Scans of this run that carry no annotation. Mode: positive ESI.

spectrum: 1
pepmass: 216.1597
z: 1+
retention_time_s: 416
Mz: [174.1490,170.1177,128.1071,86.0966]
intensity: [12,100,74,80]

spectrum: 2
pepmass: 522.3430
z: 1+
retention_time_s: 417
Mz: [522.3434,504.3324,486.3224,434.3271,416.3162,110.0966,109.0650,105.0699,95.0855,93.0701,91.0544,82.0656,81.0701,81.0336]
intensity: [100,17,5,15,7,47,2,2,2,3,2,1,2,1]

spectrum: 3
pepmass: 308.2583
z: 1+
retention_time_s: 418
Mz: [308.2585,240.1962,238.1805,184.1335,172.1335,170.1178,152.1072,116.0708,104.0707,102.0551,98.0602,87.0442,86.0602,84.0809]
intensity: [100,93,38,23,47,50,6,45,71,10,16,17,7,6]

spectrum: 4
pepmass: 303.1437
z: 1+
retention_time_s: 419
Mz: [243.1360,203.0912,197.1331,185.0812,183.0656,169.1010,157.0135,147.0290,139.0028,129.0184,113.0234,111.0077,105.0700,95.0856]
intensity: [4,7,4,46,11,3,39,5,21,100,3,3,3,3]

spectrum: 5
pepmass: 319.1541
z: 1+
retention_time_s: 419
Mz: [319.1538,301.1799,301.1438,283.1330,273.1490,259.1336,255.1384,241.1226,227.1433,213.1278,199.1119,171.1166,159.0807,109.1012]
intensity: [100,22,100,32,33,40,64,54,21,41,38,26,24,21]

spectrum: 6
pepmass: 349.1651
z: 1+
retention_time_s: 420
Mz: [349.1640,331.1906,331.1536,317.1495,313.1799,303.1589,289.1439,285.1474,285.1234,271.1331,257.1292,243.1383,243.1128,229.1335]
intensity: [11,6,5,22,3,3,3,4,100,4,41,4,14,4]

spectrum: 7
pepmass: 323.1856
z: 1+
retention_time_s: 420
Mz: [323.1860,305.1748,287.1642,265.1434,249.1119,247.1331,245.1173,217.1227,209.0812,207.1021,203.1073,191.0706,163.0756,159.1172]
intensity: [89,25,15,27,25,34,13,13,100,21,13,16,13,14]

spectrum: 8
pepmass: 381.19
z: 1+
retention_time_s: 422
Mz: [381.1902,363.1806,345.1702,331.1544,317.1756,303.1589,285.1487,257.1540,215.1073,145.1016,119.0859,116.0790,115.0756,109.0650]
intensity: [69,78,68,51,74,63,56,55,49,54,53,54,100,56]

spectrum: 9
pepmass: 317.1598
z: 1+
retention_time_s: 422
Mz: [299.1479,285.1235,257.1296,217.1067,185.0811,183.0654,171.0291,157.0135,153.0185,143.0341,139.0028,129.0184,119.0340,101.0235]
intensity: [36,28,32,10,58,27,84,65,32,83,48,100,12,12]

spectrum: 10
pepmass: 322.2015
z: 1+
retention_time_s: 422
Mz: [322.2016,304.1908,286.1810,220.1333,155.0704,154.1226,138.0915,133.0862,124.0759,121.0649,115.0755,101.0599,87.0443,83.0493]
intensity: [100,27,4,6,3,4,4,4,8,14,26,4,11,6]

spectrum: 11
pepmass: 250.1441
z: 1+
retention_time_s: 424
Mz: [250.1419,232.1352,218.0275,204.0481,191.1307,190.1228,189.0244,176.1068,172.1121,162.1280,162.0914,134.0966,97.0649,94.0652]
intensity: [100,2,10,11,6,37,5,2,4,8,9,8,15,2]

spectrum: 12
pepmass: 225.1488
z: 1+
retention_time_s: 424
Mz: [225.1487,207.1382,189.1275,165.1277,161.1327,149.0963,147.1170,131.0856,121.1013,119.0856,109.1013,107.0856,95.0856,85.0650]
intensity: [26,17,15,12,9,27,20,8,18,7,100,14,9,8]

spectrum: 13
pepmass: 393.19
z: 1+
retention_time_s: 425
Mz: [393.1905,375.1804,361.1645,347.1858,329.1751,315.1591,297.1479,269.1529,227.1070,157.1016,157.0132,145.1010,143.0854,119.0856]
intensity: [100,43,27,30,28,43,27,33,28,29,36,28,28,27]

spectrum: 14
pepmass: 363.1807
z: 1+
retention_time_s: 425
Mz: [363.1792,345.1690,327.1590,317.1747,299.1639,285.1476,271.1689,257.1577,185.0812,183.0656,157.0134,139.0027,129.0184,115.0755]
intensity: [10,5,3,3,5,3,3,2,12,8,11,5,42,100]

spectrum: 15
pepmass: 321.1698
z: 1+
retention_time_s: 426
Mz: [321.1687,303.1592,285.1484,275.1643,261.1486,257.1541,243.1381,229.1232,215.1432,215.1073,173.1329,171.1170,159.1171,119.0855]
intensity: [100,46,22,24,21,30,25,19,19,19,18,19,19,20]

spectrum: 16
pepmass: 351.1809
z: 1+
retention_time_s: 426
Mz: [351.1787,333.1696,315.1588,287.1642,273.1491,259.0967,217.1234,213.1276,171.1175,159.1170,145.1014,133.1012,109.0649,101.0598]
intensity: [33,26,14,18,15,12,12,12,12,12,12,12,12,100]

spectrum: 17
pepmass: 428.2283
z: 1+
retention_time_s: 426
Mz: [393.1951,393.1451,379.1790,379.1343,375.1805,365.1567,361.1653,347.1858,343.1539,333.1700,333.1330,329.1754,315.1590,301.1434]
intensity: [100,53,62,48,61,41,72,49,38,64,49,40,59,48]

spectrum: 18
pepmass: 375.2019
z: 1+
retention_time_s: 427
Mz: [357.1998,285.1331,229.0702,213.0754,211.0603,175.0242,157.0134,139.0027,129.0185,111.0077]
intensity: [4,11,3,4,33,3,100,38,2,3]

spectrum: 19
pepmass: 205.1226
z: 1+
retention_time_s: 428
Mz: [205.1224,187.1118,163.1120,159.1172,149.0599,147.0805,145.1013,145.0652,137.0961,119.0855,109.1013,107.0492,95.0856,93.0700]
intensity: [87,18,6,10,100,11,13,6,7,7,5,18,8,6]

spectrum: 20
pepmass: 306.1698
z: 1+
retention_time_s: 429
Mz: [306.1712,289.1434,271.1329,243.1381,239.1645,225.1277,221.1540,215.1434,207.1172,197.1328,193.1589,151.0756,105.0700,93.0700]
intensity: [6,100,29,28,16,32,29,7,8,8,17,9,7,11]

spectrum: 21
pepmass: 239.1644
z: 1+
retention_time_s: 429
Mz: [239.1638,221.1539,193.1589,163.0756,155.1067,137.0963,133.1013,123.0805,121.1013,119.0857,113.0598,105.0336,97.0649,95.0856]
intensity: [78,84,92,86,24,28,27,73,28,32,23,100,31,34]

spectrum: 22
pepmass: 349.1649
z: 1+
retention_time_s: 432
Mz: [349.1636,331.1906,331.1533,313.1796,303.1589,289.1429,285.1485,271.1330,243.1381,225.1277,183.1165,171.1172,145.1012,107.0857]
intensity: [100,42,42,29,29,25,37,32,33,25,26,26,25,26]

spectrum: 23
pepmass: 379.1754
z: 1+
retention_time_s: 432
Mz: [379.1733,361.2019,361.1644,347.1472,319.1548,319.1172,315.1589,301.1432,255.1380,171.1165,157.1015,109.0648,107.0856,81.0701]
intensity: [100,36,55,32,31,48,37,46,32,30,33,31,30,35]

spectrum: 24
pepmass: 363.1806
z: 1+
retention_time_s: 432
Mz: [363.1801,345.1699,327.1592,317.1749,303.1593,299.1646,285.1483,239.1436,229.1223,185.1329,157.1012,129.0183,119.0855,87.0442]
intensity: [100,53,28,35,22,29,28,21,23,20,24,24,23,29]

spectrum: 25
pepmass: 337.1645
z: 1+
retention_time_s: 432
Mz: [337.1635,319.1907,319.1542,301.1430,291.1588,273.1485,259.1332,245.1537,235.1325,231.1380,171.1167,157.1012,133.1012,119.0857]
intensity: [100,36,65,43,36,49,50,43,49,44,42,37,42,39]

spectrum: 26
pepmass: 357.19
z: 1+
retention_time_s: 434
Mz: [322.1725,254.2131,247.0967,229.1223,219.1022,187.0763,159.1171,159.0807,157.0128,145.1014,119.0855,107.0855,95.0855,93.0699]
intensity: [75,66,66,68,63,68,59,77,100,70,68,77,80,60]

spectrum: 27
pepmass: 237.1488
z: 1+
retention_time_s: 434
Mz: [237.1485,219.1379,199.0967,181.0855,179.1068,137.0963,125.0234]
intensity: [63,2,100,2,3,2,28]

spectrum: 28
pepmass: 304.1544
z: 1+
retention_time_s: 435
Mz: [304.1551,287.1273,269.1164,255.1228,241.1228,237.1124,225.1278,223.1124,209.1171,197.1327,195.1021,181.0863,149.0600,147.0442]
intensity: [14,90,56,9,30,14,41,100,8,12,12,8,18,23]

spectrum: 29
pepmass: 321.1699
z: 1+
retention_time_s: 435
Mz: [321.1687,303.1589,285.1488,275.1645,261.1487,257.1540,243.1385,215.1073,173.0964,159.1170,145.1012,121.1012,119.0856,107.0856]
intensity: [100,53,24,32,28,30,36,24,23,26,27,25,23,37]

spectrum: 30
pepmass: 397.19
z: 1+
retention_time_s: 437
Mz: [362.1666,319.1532,301.1434,255.1391,241.1238,213.1276,145.1013,121.1013,121.0645,119.0857,109.0649,107.0856,97.0646,81.0702]
intensity: [77,100,89,84,88,83,96,79,74,95,98,91,79,75]

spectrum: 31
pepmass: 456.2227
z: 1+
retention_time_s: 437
Mz: [439.2009,421.1837,407.1709,403.1694,393.1920,389.1580,361.1663,343.1539,329.1386,301.1431,117.0548,101.0600,99.0441,89.0599]
intensity: [43,67,77,43,42,54,54,52,49,39,42,39,100,41]

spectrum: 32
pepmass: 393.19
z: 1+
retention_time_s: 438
Mz: [393.1904,375.1799,357.1675,329.1755,315.1590,311.1642,297.1479,255.1377,187.1116,171.1168,157.1013,145.1013,119.0858,107.0853]
intensity: [100,47,36,41,52,34,47,41,39,34,37,36,41,34]

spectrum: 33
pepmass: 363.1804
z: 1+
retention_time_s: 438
Mz: [363.1796,345.1702,327.1592,317.1752,299.1644,285.1486,225.1277,211.1123,197.1335,171.1174,157.1013,129.0184,119.0858,107.0856]
intensity: [100,52,26,30,24,28,22,20,23,22,23,21,22,24]

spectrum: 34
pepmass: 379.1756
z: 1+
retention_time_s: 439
Mz: [379.1740,361.1647,347.1492,343.1914,315.1590,301.1432,255.1393,241.1227,213.1277,185.0966,157.1012,145.1012,119.0855,81.0702]
intensity: [100,43,29,26,31,43,29,31,26,25,30,26,28,28]

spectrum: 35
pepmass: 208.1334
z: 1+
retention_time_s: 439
Mz: [208.1331,162.0070,143.9969,135.0441,125.9863,120.9810,102.9703,100.0757,84.9599]
intensity: [100,2,19,77,9,4,10,11,54]

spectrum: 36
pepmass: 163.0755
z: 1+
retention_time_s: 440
Mz: [163.0755,148.0884,135.0441,133.0286,105.0336]
intensity: [30,2,3,3,100]

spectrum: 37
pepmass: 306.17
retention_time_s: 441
Mz: [306.1732,289.1434,271.1329,243.1380,225.1280,219.1747,203.1432,197.1325,93.0701,88.0758]
intensity: [4,16,11,5,7,100,3,3,2,6]

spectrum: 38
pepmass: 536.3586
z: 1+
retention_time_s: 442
Mz: [536.3587,518.3480,500.3378,448.3427,430.3320,135.0807,110.0965,109.0649,105.0699,95.0856,93.0699,91.0543,81.0701,81.0338]
intensity: [100,15,4,12,6,1,58,2,1,1,4,1,2,2]

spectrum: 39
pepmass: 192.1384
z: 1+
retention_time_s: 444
Mz: [192.1385,119.0493,100.0758,91.0543]
intensity: [100,72,15,3]

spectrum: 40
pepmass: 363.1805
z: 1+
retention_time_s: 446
Mz: [363.1798,345.1699,327.1591,317.1752,299.1640,285.1517,257.1547,243.1381,171.1167,157.0134,129.0184,119.0855,115.0755,107.0859]
intensity: [79,29,20,19,22,20,17,15,16,19,37,17,100,16]

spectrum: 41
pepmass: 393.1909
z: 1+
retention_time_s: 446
Mz: [393.1896,375.1790,357.1696,329.1747,315.1583,255.1385,241.1236,158.0163,157.1014,157.0135,145.1008,119.0855,107.0854,95.0853]
intensity: [100,36,27,33,35,29,28,23,27,44,24,27,31,24]

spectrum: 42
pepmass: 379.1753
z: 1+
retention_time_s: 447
Mz: [379.1738,361.1621,343.1546,333.1699,315.1588,301.1436,283.1330,255.1378,213.1273,145.1014,119.0855,109.0648,107.0856,95.0855]
intensity: [100,45,26,36,29,30,29,41,26,30,30,26,29,25]

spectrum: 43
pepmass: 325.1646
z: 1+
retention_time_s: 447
Mz: [307.1539,293.1380,275.1280,257.1177,251.1272,247.1326,233.1173,229.1224,215.1071,205.1228,187.1116,167.0705,137.0599,109.0650]
intensity: [40,71,53,37,38,39,100,46,39,65,50,42,68,37]

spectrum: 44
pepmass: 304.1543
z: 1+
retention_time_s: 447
Mz: [304.1588,287.1277,269.1172,251.1060,241.1225,225.1276,223.1121,208.0884,197.1326,195.1172,173.0598,152.1431,149.0598,147.0442]
intensity: [6,100,43,3,42,8,80,4,7,2,5,3,14,56]

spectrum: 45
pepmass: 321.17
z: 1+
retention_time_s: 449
Mz: [321.1674,303.1584,289.1433,285.1477,275.1631,261.1485,257.1534,243.1376,229.1227,215.1434,173.0957,133.1014,119.0856,107.0857]
intensity: [100,22,12,11,13,9,11,14,9,11,9,9,9,9]

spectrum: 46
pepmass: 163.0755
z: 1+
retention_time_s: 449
Mz: [163.0755,145.0650,135.0441,133.0285,105.0336]
intensity: [32,3,2,3,100]

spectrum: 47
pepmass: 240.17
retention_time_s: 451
Mz: [164.0789,163.0755,128.1071,118.0943,117.0911,106.0369,105.0336]
intensity: [100,30,2,2,2,83,76]

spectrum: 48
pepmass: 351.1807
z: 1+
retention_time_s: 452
Mz: [351.1795,333.1695,319.1540,315.1586,305.1746,301.1435,287.1639,273.1488,171.1173,157.1016,145.1015,133.1014,107.0856,93.0700]
intensity: [100,71,36,46,39,44,53,49,41,37,40,39,42,36]

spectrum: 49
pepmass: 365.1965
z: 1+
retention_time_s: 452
Mz: [365.1957,347.1859,329.1750,301.1793,287.1639,273.1486,269.1537,213.1278,159.1169,157.1018,145.1012,119.0856,107.0854,93.0701]
intensity: [100,64,59,54,42,38,45,41,45,41,44,42,39,41]

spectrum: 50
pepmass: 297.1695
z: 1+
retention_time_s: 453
Mz: [297.1689,279.1589,265.1068,219.1379,205.0863,201.1275,177.0916,173.1327,161.1325,159.0805,141.0547,133.1012,123.0807,119.0856]
intensity: [63,59,71,57,62,50,48,51,49,50,100,61,47,53]

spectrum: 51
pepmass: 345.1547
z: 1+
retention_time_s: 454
Mz: [303.1435,217.0345,203.0914,201.0758,185.0810,157.0133,147.0289,139.0026,129.0183,115.0754,113.0234,111.0077]
intensity: [10,5,19,11,51,16,5,8,100,13,3,3]

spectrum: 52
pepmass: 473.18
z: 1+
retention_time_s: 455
Mz: [473.1808,447.3455,161.0965,159.1171,157.1020,133.1017,119.0856,109.0647,107.0857,105.0700,95.0855,93.0699,83.0494,81.0701]
intensity: [100,16,16,16,17,23,20,21,20,24,20,15,19,21]

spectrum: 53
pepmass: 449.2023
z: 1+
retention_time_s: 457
Mz: [447.3470,243.0863,217.0345,203.0915,185.0810,157.0134,139.0027,129.0183,115.0755,111.0077,87.0442]
intensity: [3,4,8,6,44,11,5,100,42,2,16]

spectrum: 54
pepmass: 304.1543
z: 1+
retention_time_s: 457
Mz: [304.1545,287.1275,269.1173,251.1066,241.1226,231.0784,223.1121,208.0885,197.1326,197.0962,175.0157,173.0599,149.0599,147.0442]
intensity: [9,100,85,7,50,22,100,5,13,5,23,5,11,61]

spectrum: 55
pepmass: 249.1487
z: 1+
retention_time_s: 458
Mz: [249.1480,232.0760,231.1376,207.1379,203.1434,189.1275,189.0898,161.0961,153.0912,145.1014,133.1013,111.0805,107.0856,95.0492]
intensity: [100,19,13,9,8,12,10,8,9,8,8,13,10,91]

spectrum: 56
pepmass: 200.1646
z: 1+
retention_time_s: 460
Mz: [183.1380,165.1276,147.1170,137.1324,123.1168,121.1012,119.0857,105.0700,99.0805,95.0856,91.0544,85.0650,83.0857,81.0701]
intensity: [20,41,58,9,17,12,16,14,9,100,11,53,8,93]

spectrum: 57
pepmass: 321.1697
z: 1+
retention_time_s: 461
Mz: [321.1691,303.1953,303.1591,261.1487,257.1540,243.1379,201.1277,173.1328,173.0963,157.1011,145.1012,119.0857,109.0651,107.0856]
intensity: [100,29,57,29,34,34,29,24,31,24,27,27,24,26]

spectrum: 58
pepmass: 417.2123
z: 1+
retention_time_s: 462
Mz: [399.2027,357.1914,267.1225,213.0760,211.0603,185.0810,183.0654,175.0239,157.0133,139.0027,129.0183,127.1118,115.0754,111.0077]
intensity: [7,20,7,5,37,19,8,5,100,49,49,6,51,5]

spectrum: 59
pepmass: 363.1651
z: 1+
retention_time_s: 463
Mz: [217.0346,185.0809,157.0133,139.0026,129.0183,115.0754]
intensity: [5,12,12,6,48,100]

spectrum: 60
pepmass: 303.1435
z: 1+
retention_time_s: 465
Mz: [203.0915,185.0810,183.0654,157.0134,147.0289,139.0027,129.0183,111.0078]
intensity: [8,48,8,13,5,6,100,3]

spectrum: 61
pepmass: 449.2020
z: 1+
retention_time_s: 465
Mz: [285.1331,217.0346,203.0915,185.0810,183.0654,159.1018,157.0134,139.0027,129.0183,115.0754,87.0442]
intensity: [4,7,3,18,2,4,19,8,49,100,16]

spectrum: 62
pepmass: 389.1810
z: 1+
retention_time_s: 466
Mz: [371.1721,257.1379,211.0596,203.0912,185.0810,183.0653,159.1018,157.0133,147.0286,141.0914,139.0026,129.0183,87.0442]
intensity: [7,3,3,4,29,9,30,17,2,3,7,54,100]

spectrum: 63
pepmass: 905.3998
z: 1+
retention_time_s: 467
Mz: [471.1840,457.2050,411.1629,397.1837,385.1472,339.1055,325.1260]
intensity: [100,44,31,8,6,3,9]

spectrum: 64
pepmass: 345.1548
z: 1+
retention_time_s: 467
Mz: [303.1436,285.1329,217.0344,213.0759,211.0604,203.0914,201.0758,185.0810,183.0652,157.0133,139.0027,129.0183,115.0755,113.0234]
intensity: [9,18,6,8,8,15,13,44,6,100,41,98,8,8]

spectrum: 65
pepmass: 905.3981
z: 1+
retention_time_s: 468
Mz: [471.1838,457.2048,411.1628,399.1240,397.1844,385.1469,339.1051,325.1256,297.1312]
intensity: [100,42,26,4,6,4,8,6,3]

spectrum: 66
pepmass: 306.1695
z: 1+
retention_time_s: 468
Mz: [306.1698,289.1434,271.1328,243.1381,225.1277,207.1171,197.1327,151.0755,149.0598,147.0442,107.0856,105.0700,93.0699,81.0701]
intensity: [8,100,45,72,39,13,12,51,7,7,12,10,26,6]

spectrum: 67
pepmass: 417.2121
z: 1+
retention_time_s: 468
Mz: [399.2041,357.1915,285.1329,267.1225,243.0859,213.0759,211.0603,185.0810,183.0654,157.0134,139.0027,129.0183,115.0755,111.0078]
intensity: [5,19,8,5,5,14,22,26,16,100,39,66,71,5]

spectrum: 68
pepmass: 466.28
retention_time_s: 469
Mz: [466.2806,448.2697,285.1331,273.0968,217.0345,203.0914,185.0809,159.1018,157.0133,139.0027,129.0183,115.0754,87.0442]
intensity: [4,6,4,4,11,3,15,5,16,5,38,100,12]

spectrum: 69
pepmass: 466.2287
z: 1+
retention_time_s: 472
Mz: [345.1550,303.1433,285.1332,257.1384,217.0345,203.0914,185.0810,183.0654,159.1019,157.0134,139.0027,129.0183,115.0755,87.0442]
intensity: [3,3,7,4,4,3,15,8,3,13,4,27,100,10]

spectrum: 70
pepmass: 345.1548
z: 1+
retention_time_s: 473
Mz: [303.1435,285.1331,213.0760,211.0603,203.0915,185.0810,183.0654,175.0239,157.0134,139.0027,129.0183,115.0755,113.0234,111.0078]
intensity: [3,22,9,9,4,15,5,3,100,48,30,3,8,4]

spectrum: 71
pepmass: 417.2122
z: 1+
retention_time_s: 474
Mz: [399.2029,357.1916,285.1333,267.1227,213.0758,211.0604,185.0811,183.0654,175.0243,157.0134,139.0027,129.0184,115.0755,111.0077]
intensity: [6,22,6,9,6,42,7,4,4,100,49,12,77,4]

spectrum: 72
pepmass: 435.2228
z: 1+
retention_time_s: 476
Mz: [357.1911,285.1331,217.0346,213.0760,211.0603,185.0810,183.0654,157.0134,139.0027,129.0183,115.0755]
intensity: [2,8,3,3,3,10,3,20,9,25,100]

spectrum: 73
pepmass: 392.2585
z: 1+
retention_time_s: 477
Mz: [392.2589,375.1777,357.1955,292.2050,285.1325,283.1166,229.0707,213.0760,211.0604,188.1436,175.0241,157.0134,139.0027,113.0599]
intensity: [100,1,4,1,2,1,2,3,6,3,2,19,11,1]

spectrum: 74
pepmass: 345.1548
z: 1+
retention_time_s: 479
Mz: [285.1328,257.1375,217.0347,213.0758,211.0602,203.0912,185.0810,183.0654,157.0133,147.0288,139.0027,129.0183,115.0754,111.0077]
intensity: [7,4,8,6,5,4,37,22,60,4,25,100,4,4]

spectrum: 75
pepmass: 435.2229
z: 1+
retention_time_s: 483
Mz: [257.1382,217.0346,211.0603,185.0810,183.0654,157.0133,139.0027,129.0183,115.0754]
intensity: [2,2,2,10,6,10,4,21,100]

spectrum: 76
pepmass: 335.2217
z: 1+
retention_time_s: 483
Mz: [335.2216,317.2110,305.2110,299.2000,243.1381,219.1382,217.1226,205.1225,199.1483,173.1326,171.1170,159.1170,95.0856,81.0701]
intensity: [53,100,54,41,41,31,30,31,20,40,24,22,29,20]

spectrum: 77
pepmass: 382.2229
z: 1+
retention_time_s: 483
Mz: [365.1970,347.1859,329.1750,319.1898,301.1796,291.1952,283.1688,273.1850,232.1182,161.1328,147.1171,139.0756,125.0599,85.0286]
intensity: [52,100,8,21,24,17,8,17,17,8,8,8,8,8]

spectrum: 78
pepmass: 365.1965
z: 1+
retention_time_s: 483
Mz: [365.1953,347.1859,329.1746,319.1907,301.1800,287.1643,283.1693,273.1850,217.1224,171.1168,133.1013,119.0856,107.0856,81.0702]
intensity: [64,100,36,30,46,28,33,43,36,29,35,33,29,30]

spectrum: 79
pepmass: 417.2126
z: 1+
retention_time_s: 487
Mz: [399.2021,357.1913,285.1333,267.1227,241.1434,229.0709,213.0759,211.0603,175.0239,157.0134,139.0027,115.0755,113.0234,111.0078]
intensity: [12,29,7,20,6,10,5,41,5,100,55,27,12,5]

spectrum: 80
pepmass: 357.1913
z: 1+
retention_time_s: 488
Mz: [357.1941,285.1328,267.1224,241.1432,229.0707,213.0757,211.0604,183.0654,175.0239,157.0134,139.0027,113.0234,111.0078,107.0854]
intensity: [10,5,7,5,9,4,20,2,5,100,61,16,5,2]

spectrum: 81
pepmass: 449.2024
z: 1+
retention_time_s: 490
Mz: [447.3476,371.1708,285.1330,241.1433,217.0348,185.0810,159.1019,157.0134,139.0027,129.0183,115.0755,113.0235,87.0442]
intensity: [2,10,7,2,3,12,3,20,8,34,100,4,21]

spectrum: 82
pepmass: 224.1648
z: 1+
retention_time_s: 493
Mz: [224.1648,206.1542,180.1383,178.1225,164.1070,163.0995,152.1070,150.0912,138.0914,136.0758,124.0758,110.0601]
intensity: [100,72,2,5,23,3,4,3,5,2,2,2]

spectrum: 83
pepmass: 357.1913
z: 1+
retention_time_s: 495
Mz: [267.1222,213.0759,211.0604,175.0239,157.0134,139.0027,121.1012,119.0855,111.0077,109.1013,107.0857,95.0854,93.0700,91.0757]
intensity: [14,10,24,8,100,71,3,3,5,3,3,3,3,3]

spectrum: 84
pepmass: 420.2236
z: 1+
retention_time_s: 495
Mz: [403.1968,345.1549,231.1220,217.1073,213.1113,199.0964,173.0810,169.0862,155.0703,129.0546,111.0441,101.0598,95.0857,83.0493]
intensity: [100,3,3,35,4,3,42,14,39,12,38,7,3,9]

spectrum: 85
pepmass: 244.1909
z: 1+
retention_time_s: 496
Mz: [212.1647,194.1538,184.1697,177.1276,167.1432,166.1592,159.1170,149.1327,121.1013,111.0805,107.0856,93.0700,83.0857,81.0701]
intensity: [100,5,5,4,14,21,6,28,5,4,7,6,8,6]

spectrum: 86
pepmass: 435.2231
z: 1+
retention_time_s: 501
Mz: [357.1917,285.1332,241.1428,229.0705,211.0603,185.0811,183.0653,157.0134,139.0027,129.0183,115.0755,113.0234]
intensity: [8,11,3,3,4,8,2,24,10,19,100,6]

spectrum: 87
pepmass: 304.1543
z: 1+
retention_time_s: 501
Mz: [304.1545,287.1277,269.1173,251.1070,241.1225,223.1121,173.0598,149.0598,147.0442]
intensity: [4,71,22,2,56,52,4,10,100]

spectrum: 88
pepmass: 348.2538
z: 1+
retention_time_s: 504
Mz: [348.2542,331.1910,330.2144,316.2639,313.1792,285.1852,261.1850,157.0130,149.0600,121.1007,119.0851,101.0598,95.0851,88.0758]
intensity: [100,1,1,1,1,1,24,1,10,1,1,12,1,1]

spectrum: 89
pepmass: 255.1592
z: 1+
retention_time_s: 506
Mz: [255.1595,195.1383,193.1589,191.1434,167.1433,151.1484,149.1327,139.0755,137.0963,135.0806,125.0962,111.0805,109.1013,95.0857]
intensity: [9,100,4,4,8,11,11,12,6,4,5,3,15,5]

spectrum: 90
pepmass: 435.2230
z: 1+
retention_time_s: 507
Mz: [417.2139,357.1920,345.1551,303.1443,285.1330,257.1384,211.0603,185.0812,183.0655,157.0134,139.0028,129.0184,115.0755]
intensity: [3,5,2,2,4,2,2,9,4,18,7,24,100]

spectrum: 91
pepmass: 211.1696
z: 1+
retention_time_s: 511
Mz: [211.1694,193.1589,155.1068,151.1120,137.0963,123.0806,119.0857,109.1014,109.0650,107.0857,99.0442,97.0649,95.0857,95.0493]
intensity: [16,3,29,3,100,10,4,20,3,3,12,14,8,4]

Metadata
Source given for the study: environmental samples
MS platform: Q Exactive
Setting: coral reef, Moorea
Material: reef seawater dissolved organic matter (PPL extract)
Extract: solid-phase extraction (PPL)
Dataset: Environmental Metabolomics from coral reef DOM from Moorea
